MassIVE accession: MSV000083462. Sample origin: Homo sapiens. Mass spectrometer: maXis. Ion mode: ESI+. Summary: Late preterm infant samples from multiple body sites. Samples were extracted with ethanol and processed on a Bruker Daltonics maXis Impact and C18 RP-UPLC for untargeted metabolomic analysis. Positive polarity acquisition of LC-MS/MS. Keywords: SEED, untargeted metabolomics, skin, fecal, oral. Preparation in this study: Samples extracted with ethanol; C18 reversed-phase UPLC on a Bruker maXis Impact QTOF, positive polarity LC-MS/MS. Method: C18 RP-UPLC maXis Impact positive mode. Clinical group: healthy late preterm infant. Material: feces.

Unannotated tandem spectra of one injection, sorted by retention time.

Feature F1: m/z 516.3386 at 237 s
73.032 17
89.064 100
102.073 26
124.086 22
126.028 35
133.093 93
177.122 32
305.149 45
337.268 19
462.288 26

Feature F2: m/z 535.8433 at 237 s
87.048 8
89.064 78
102.073 14
124.087 12
133.092 100
144.085 34
166.098 22
177.121 56
188.113 10
221.148 18

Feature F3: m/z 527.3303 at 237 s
89.064 67
102.073 16
124.086 18
126.027 15
133.092 100
137.067 10
144.085 13
177.120 35
221.148 10
299.250 19

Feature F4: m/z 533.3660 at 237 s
89.064 60
133.092 100
144.083 18
177.121 61
221.147 20
295.219 31
313.230 39
331.242 30
435.238 22
452.268 31

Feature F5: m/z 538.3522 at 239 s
73.032 15
80.058 14
89.063 81
102.073 28
124.087 24
133.092 100
177.121 33
325.141 21
337.120 17
535.313 14

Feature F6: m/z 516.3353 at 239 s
89.063 46
122.033 31
126.028 42
133.094 53
177.122 39
281.242 38
299.252 100
403.247 41
420.275 35
462.289 56

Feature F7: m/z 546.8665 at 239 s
89.064 29
102.073 7
124.085 7
133.092 37
177.121 17
221.149 5
233.090 13
337.120 100
338.124 19
545.309 6

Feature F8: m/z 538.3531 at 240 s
73.032 25
80.058 22
87.048 16
89.063 100
102.073 33
124.086 24
133.092 91
148.010 17
177.121 25
325.140 30

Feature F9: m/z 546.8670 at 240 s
89.063 13
133.092 21
177.121 9
233.089 15
337.120 100
338.124 18

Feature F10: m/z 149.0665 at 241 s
77.043 22
95.054 31
105.040 100
106.043 12
149.066 15

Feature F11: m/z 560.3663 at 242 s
80.058 17
87.048 14
89.064 69
102.072 20
124.086 23
133.092 100
146.100 11
155.106 15
177.120 25
337.120 26

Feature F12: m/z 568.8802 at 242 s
89.064 62
102.072 21
124.087 14
133.092 100
144.084 13
146.101 9
155.108 14
177.121 45
221.148 16
567.327 10

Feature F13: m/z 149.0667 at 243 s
77.042 25
95.053 38
105.040 100
106.042 9
149.066 12

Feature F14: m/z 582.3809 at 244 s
80.058 17
89.064 85
102.072 28
124.086 26
133.092 100
146.102 15
155.108 21
177.120 30
267.171 13
337.116 12

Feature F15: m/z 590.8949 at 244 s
87.048 17
89.064 55
102.071 14
124.086 16
133.092 100
155.106 8
177.120 48
221.149 11
570.270 8
589.340 13

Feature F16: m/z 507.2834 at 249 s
97.070 16
109.070 17
141.025 18
253.208 9
271.220 25
295.221 30
313.232 79
314.237 24
331.243 100
332.247 28

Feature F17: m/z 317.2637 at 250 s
105.039 39
107.054 8
133.071 5
147.124 4
149.067 100
150.071 11
159.126 10
161.141 7
281.243 7
299.252 5

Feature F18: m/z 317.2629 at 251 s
105.039 43
149.067 100
150.069 11
159.124 8
281.240 5

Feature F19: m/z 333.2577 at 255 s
105.038 26
149.067 100
150.070 11

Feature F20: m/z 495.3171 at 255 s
89.063 23
126.029 18
133.092 25
255.223 19
281.241 17
297.235 100
299.252 21
315.246 92
316.249 20
493.299 16

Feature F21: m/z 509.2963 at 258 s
133.092 14
159.123 13
239.190 12
255.222 14
273.236 16
279.222 17
297.234 100
298.235 25
315.245 87
316.248 23

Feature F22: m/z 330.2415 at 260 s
105.038 26
125.065 9
149.066 100
150.070 5
163.119 5
181.130 4
191.114 4
209.126 23

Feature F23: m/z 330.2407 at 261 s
105.037 30
125.065 9
149.066 100
150.069 6
209.125 13

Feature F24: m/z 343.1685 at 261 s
95.053 5
105.037 84
106.041 8
107.089 5
123.085 5
125.101 9
131.091 10
149.102 16
163.082 100
164.086 7

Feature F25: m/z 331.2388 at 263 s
105.037 28
145.107 17
147.121 11
149.065 100
159.123 13
171.123 14
185.139 23
187.155 13
211.156 13
229.167 15

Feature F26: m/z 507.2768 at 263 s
229.167 28
243.184 15
255.183 17
269.200 19
271.216 39
295.216 49
313.227 100
314.232 25
331.239 95
332.242 22

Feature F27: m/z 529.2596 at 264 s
145.107 8
199.027 14
309.269 28
315.239 8
337.267 18
353.221 100
354.224 23
355.279 19
430.309 20
529.259 64

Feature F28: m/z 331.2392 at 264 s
105.037 31
105.074 5
121.070 6
145.105 6
149.065 100
150.069 12
185.138 6
209.126 5
211.155 5
229.168 5

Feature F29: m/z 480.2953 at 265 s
107.090 20
126.028 78
135.122 19
159.123 23
163.080 50
201.173 19
337.269 28
380.345 100
398.358 25
478.319 28

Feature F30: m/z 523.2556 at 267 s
169.056 6
425.284 100
426.287 31
443.295 30
444.296 8
523.256 35

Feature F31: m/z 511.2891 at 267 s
133.106 54
145.106 37
157.107 61
159.123 37
211.155 35
239.187 30
253.203 80
351.174 54
395.307 100
396.312 24

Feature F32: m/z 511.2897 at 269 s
133.106 49
145.107 49
157.107 77
159.122 42
211.155 35
253.204 96
255.220 44
351.173 61
395.307 100
396.312 37

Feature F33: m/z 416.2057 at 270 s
99.047 7
105.037 11
145.053 4
149.064 100
150.068 11
193.093 5
233.109 5
253.205 5
296.110 5
414.348 8

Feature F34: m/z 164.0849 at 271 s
77.041 20
95.052 31
105.039 100
106.042 8

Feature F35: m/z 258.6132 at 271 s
95.052 5
105.037 100
106.041 8
160.997 8
163.081 30
164.085 5
179.009 19
197.020 34
215.031 53

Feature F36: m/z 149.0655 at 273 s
77.042 26
95.053 31
105.039 100
106.047 9
149.065 19

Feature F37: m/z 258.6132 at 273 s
95.053 6
105.037 100
106.040 9
160.997 8
163.082 35
179.009 18
197.020 27
215.031 43

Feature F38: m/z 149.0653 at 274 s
77.041 27
95.052 44
105.039 100
106.041 14
149.065 16

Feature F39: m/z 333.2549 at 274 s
105.037 24
145.108 6
149.065 100
150.069 13
159.123 5
161.139 7
173.140 5
209.067 30
255.220 7
297.232 6

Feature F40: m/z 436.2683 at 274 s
147.122 17
159.123 27
161.138 26
189.130 15
279.219 46
297.232 100
298.235 28
315.244 55
419.239 32
436.267 16

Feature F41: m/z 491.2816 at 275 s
147.122 34
159.122 29
163.081 42
255.219 49
271.216 26
281.237 62
297.233 95
299.249 100
315.244 51
317.259 39

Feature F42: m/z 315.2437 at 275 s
105.037 36
149.066 100
150.068 9
209.067 14

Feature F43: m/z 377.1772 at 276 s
105.037 20
179.008 22
191.066 12
197.020 38
197.091 21
206.096 12
215.031 61
258.112 100
295.097 49
313.108 25

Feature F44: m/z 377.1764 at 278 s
105.037 26
179.009 24
197.020 48
197.091 27
206.096 14
209.076 13
215.031 78
258.112 100
295.097 54
313.108 33

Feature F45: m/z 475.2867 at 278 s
105.037 19
117.095 11
163.082 100
164.085 9
239.137 33
281.238 6
299.248 6

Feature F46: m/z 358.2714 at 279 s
81.073 29
95.089 85
96.092 8
105.037 22
137.137 97
138.140 10
144.107 17
155.148 60
163.081 24
358.270 100

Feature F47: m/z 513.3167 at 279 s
85.031 23
130.091 19
144.107 19
253.202 28
255.219 21
281.236 64
299.248 100
300.251 18
395.308 16
513.316 79

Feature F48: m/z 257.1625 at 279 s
85.032 9
105.037 100
106.040 9
160.996 5
162.117 11
163.081 41
164.084 7
179.007 13
197.019 24
215.030 41

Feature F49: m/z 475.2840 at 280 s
105.037 24
117.095 9
163.081 100
164.084 10
239.136 25
261.118 9
262.123 9
281.237 4
299.249 5
475.285 4

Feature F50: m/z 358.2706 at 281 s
81.072 36
95.088 87
105.037 37
107.089 7
137.137 100
144.106 14
155.149 50
156.152 7
163.080 50
358.270 80

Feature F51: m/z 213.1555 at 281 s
77.041 6
81.073 8
93.072 6
95.052 11
95.088 5
105.037 100
105.074 5
106.042 6
149.064 32
150.067 5

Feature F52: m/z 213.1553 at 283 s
77.041 7
93.073 5
95.052 11
105.037 100
106.040 8
149.065 40
150.070 8

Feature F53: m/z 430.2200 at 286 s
105.037 11
113.063 5
133.104 5
149.064 100
150.068 9
175.116 13
193.093 5
235.140 25

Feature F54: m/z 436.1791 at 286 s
133.106 8
175.116 30
176.120 8
235.140 51
236.144 19
317.146 15
347.122 6
377.167 36
378.170 6
436.179 100

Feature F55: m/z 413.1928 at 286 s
105.037 17
113.063 7
117.072 4
131.089 4
133.105 7
149.064 100
150.068 11
159.071 4
175.118 7

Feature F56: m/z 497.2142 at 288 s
117.073 5
175.118 7
259.102 100
260.105 16
261.117 74
262.119 10
377.168 12
437.192 18
438.197 5
497.214 19

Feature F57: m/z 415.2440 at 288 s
83.088 22
97.103 67
107.088 22
125.100 100
135.084 22
149.065 44
171.106 37
189.117 32
227.134 44
415.244 22

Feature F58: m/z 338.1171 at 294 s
105.034 44
105.072 26
133.067 26
149.061 28
159.125 26
169.095 28
197.018 26
215.030 62
338.118 100

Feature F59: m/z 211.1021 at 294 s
77.040 7
95.051 10
105.036 100
106.039 6
149.064 51

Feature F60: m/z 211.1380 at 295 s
77.041 6
95.051 14
105.036 100
106.040 7
149.063 45

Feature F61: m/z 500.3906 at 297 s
117.095 5
133.104 5
145.105 4
261.116 100
262.119 15
317.144 4
377.164 5
437.187 8
438.193 4
497.208 8

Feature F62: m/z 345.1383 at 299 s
105.036 100
135.047 40
149.063 27
163.079 74
164.082 9
179.074 39
193.127 12
211.138 12
293.218 12
345.139 30

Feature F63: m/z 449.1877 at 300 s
149.099 3
151.115 3
167.108 3
193.124 2
333.104 2
351.221 4
447.214 3
447.249 3
447.282 5
449.187 100

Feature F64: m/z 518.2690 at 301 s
117.072 53
131.088 20
143.089 62
157.106 13
159.119 26
183.120 23
201.132 100
202.134 12
261.115 24
463.205 31

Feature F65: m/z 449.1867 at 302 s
125.098 2
149.062 2
163.079 2
233.086 2
259.158 2
333.102 17
334.104 3
446.253 4
447.250 4
449.186 100

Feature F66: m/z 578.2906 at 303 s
95.051 21
143.089 58
159.121 25
201.131 97
261.114 68
261.153 23
337.112 100
338.115 29
365.143 20
523.225 24

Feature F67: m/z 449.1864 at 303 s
125.097 2
139.115 2
149.064 2
189.112 2
245.147 2
333.101 25
334.104 4
446.254 4
447.248 2
449.187 100

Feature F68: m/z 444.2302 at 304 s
105.035 20
145.052 9
149.063 100
150.066 7
159.069 8
163.079 10
193.093 6
233.083 14
275.115 21
333.101 5

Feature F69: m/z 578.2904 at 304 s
143.088 43
159.120 15
183.121 18
201.131 75
261.115 57
261.153 22
337.111 100
338.115 29
365.143 21
523.225 25

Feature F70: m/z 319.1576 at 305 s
91.057 4
105.037 6
106.038 4
149.061 10
150.067 6
151.069 5
197.119 17
198.123 3
228.236 3
319.157 100

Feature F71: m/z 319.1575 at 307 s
91.056 4
105.035 18
133.104 5
149.063 16
150.064 13
151.048 5
151.069 5
197.119 12
215.028 5
319.158 100

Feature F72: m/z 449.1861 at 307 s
105.035 19
149.027 29
149.062 100
150.066 11
449.186 14

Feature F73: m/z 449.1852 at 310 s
105.035 16
149.026 18
149.062 73
150.066 6
212.205 17
229.071 29
327.147 21
447.243 6
447.278 12
449.186 100

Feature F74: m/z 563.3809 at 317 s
159.118 1
227.132 2
233.082 1
261.114 1
323.190 1
353.103 1
373.185 1
561.290 1
561.347 4
563.383 100

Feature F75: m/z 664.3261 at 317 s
169.103 40
185.136 17
209.136 17
227.146 100
228.148 15
287.167 46
337.108 14
347.188 17
549.235 32
609.259 54

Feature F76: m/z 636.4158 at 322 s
126.056 58
138.056 27
144.067 10
168.067 16
186.077 20
204.089 100
205.092 11
227.130 5
337.111 6
397.312 9

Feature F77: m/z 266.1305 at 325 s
128.988 29
144.981 26
149.050 32
162.993 30
167.061 24
190.990 33
201.046 36
208.999 42
219.056 80
237.066 100

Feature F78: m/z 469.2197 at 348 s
117.069 12
149.058 35
156.075 12
184.072 74
233.077 13
259.133 100
260.135 13
261.108 89
303.158 42
304.165 14

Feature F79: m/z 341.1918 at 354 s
105.033 100
106.034 4
107.085 4
155.106 4
163.074 85
164.079 4
269.137 4
285.129 8
341.192 61

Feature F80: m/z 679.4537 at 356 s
199.146 1
337.103 10
338.107 2
363.117 3
365.134 24
365.228 1
366.137 5
367.206 6
677.438 2
679.456 100

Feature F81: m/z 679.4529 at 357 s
335.218 2
337.103 17
338.107 4
363.118 2
365.133 36
365.228 3
366.135 7
367.206 6
677.437 4
679.454 100

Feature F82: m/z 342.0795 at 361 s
105.032 100
149.058 62
150.063 7
150.983 18
163.074 15
168.993 8
195.009 11
212.983 14
238.998 20
283.023 19

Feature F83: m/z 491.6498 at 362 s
105.032 40
149.058 61
215.021 11
285.062 9
334.093 100
335.096 13
371.076 12
389.086 9
475.101 28
476.105 8

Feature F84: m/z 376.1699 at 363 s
105.032 24
149.058 100
150.061 10

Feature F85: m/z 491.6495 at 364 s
105.032 40
149.058 62
215.020 12
285.061 9
334.093 100
335.095 13
371.076 12
389.086 10
475.100 28
476.104 7

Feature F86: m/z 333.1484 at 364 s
105.032 38
149.058 100
150.061 12
197.010 8
215.020 12

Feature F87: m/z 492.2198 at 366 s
104.105 11
105.032 49
149.057 72
184.071 52
215.020 13
285.061 15
334.092 100
335.095 11
389.084 13
475.099 24

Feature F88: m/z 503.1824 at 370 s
105.032 14
149.057 100
150.061 11
193.083 5

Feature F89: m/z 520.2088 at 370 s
105.032 11
149.057 100
150.061 10
193.083 8
337.124 4

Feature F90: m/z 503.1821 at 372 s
105.031 13
149.057 100
150.060 13
282.079 5

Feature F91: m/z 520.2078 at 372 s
105.031 12
149.057 100
150.060 13
184.070 13
193.082 7
337.122 5

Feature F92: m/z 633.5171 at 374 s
149.057 57
155.140 28
245.223 20
253.249 23
263.232 39
279.227 35
281.243 75
299.253 100
300.255 18
337.099 24

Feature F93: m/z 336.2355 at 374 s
95.083 14
105.032 100
106.038 14
149.057 94
150.061 29
151.061 19
178.998 19
197.009 44
215.019 83
285.059 18

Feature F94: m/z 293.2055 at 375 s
95.048 27
95.084 12
105.031 9
121.063 11
149.092 12
151.109 100
163.110 9
165.123 18
215.018 10
293.206 87

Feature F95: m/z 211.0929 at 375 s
77.038 5
95.048 19
105.031 100
106.041 7
149.058 60

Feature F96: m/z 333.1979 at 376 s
105.031 34
149.057 100
150.060 11
215.019 5

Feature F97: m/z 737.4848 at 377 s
243.131 3
303.158 2
337.092 3
391.235 2
423.191 2
674.281 2
734.307 5
735.309 3
735.394 3
737.487 100

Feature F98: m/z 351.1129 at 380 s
95.082 5
121.099 6
133.097 6
139.106 5
149.057 9
151.110 9
161.129 5
165.124 9
277.212 6
351.112 100

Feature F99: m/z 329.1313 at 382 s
105.031 38
119.046 47
120.050 4
149.057 100
150.059 7
163.072 69
164.074 4

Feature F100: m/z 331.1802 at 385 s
105.030 26
149.056 100
150.060 12
163.073 6

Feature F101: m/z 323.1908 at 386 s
109.002 10
136.997 100
155.007 13

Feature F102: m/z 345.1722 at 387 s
95.046 3
105.030 39
106.034 5
163.071 40
164.075 6
215.042 9
233.050 17
289.111 50
290.116 6
345.172 100

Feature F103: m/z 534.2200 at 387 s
105.031 8
149.056 100
150.059 12
193.082 10

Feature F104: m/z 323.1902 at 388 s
109.002 12
136.996 100
155.006 13

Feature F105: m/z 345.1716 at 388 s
105.030 90
106.035 8
163.072 67
164.075 10
215.038 6
233.047 13
289.110 39
290.114 4
345.172 100

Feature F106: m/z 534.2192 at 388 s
105.031 11
149.056 100
150.060 12
193.082 9

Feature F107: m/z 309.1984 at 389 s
105.031 14
149.055 14
163.073 10
165.087 100
166.089 10
179.104 25
184.071 10
193.118 11
215.019 11
247.201 9

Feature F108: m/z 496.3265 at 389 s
86.094 5
104.104 25
124.996 7
184.069 100
185.072 6
313.266 5
496.327 19

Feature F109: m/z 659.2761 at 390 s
289.110 4
291.089 19
337.096 43
338.099 6
345.172 74
346.175 10
347.150 100
348.154 13

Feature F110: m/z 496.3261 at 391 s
86.094 5
104.104 26
124.996 7
184.068 100
185.071 7
313.264 5
496.326 18

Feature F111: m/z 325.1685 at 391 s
98.981 44
110.981 24
136.996 19
138.975 53
156.985 100
213.046 10

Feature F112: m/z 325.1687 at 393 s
98.981 40
105.032 12
110.981 24
136.997 15
138.975 65
155.005 9
156.986 100
197.007 6
213.046 12
215.017 17

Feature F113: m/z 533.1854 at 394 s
105.030 92
163.071 74
164.074 8
215.016 12
362.117 77
363.121 10
399.100 9
503.123 100
504.126 31
521.133 12

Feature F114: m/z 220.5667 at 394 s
77.037 12
95.046 9
105.031 76
106.034 6
150.980 15
160.986 16
178.998 34
197.006 53
215.016 100
216.019 7

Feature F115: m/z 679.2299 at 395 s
337.095 100
338.099 21
365.125 59
366.128 14

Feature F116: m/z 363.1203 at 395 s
105.030 100
106.034 12
163.071 43
164.074 12
178.996 7
197.007 14
215.016 24

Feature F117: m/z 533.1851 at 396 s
105.030 100
163.071 76
164.074 9
215.016 12
362.117 78
363.120 9
399.099 10
503.122 95
504.126 27
521.132 12

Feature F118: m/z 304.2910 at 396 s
91.051 100
92.056 8
212.231 93
213.234 12
304.291 76
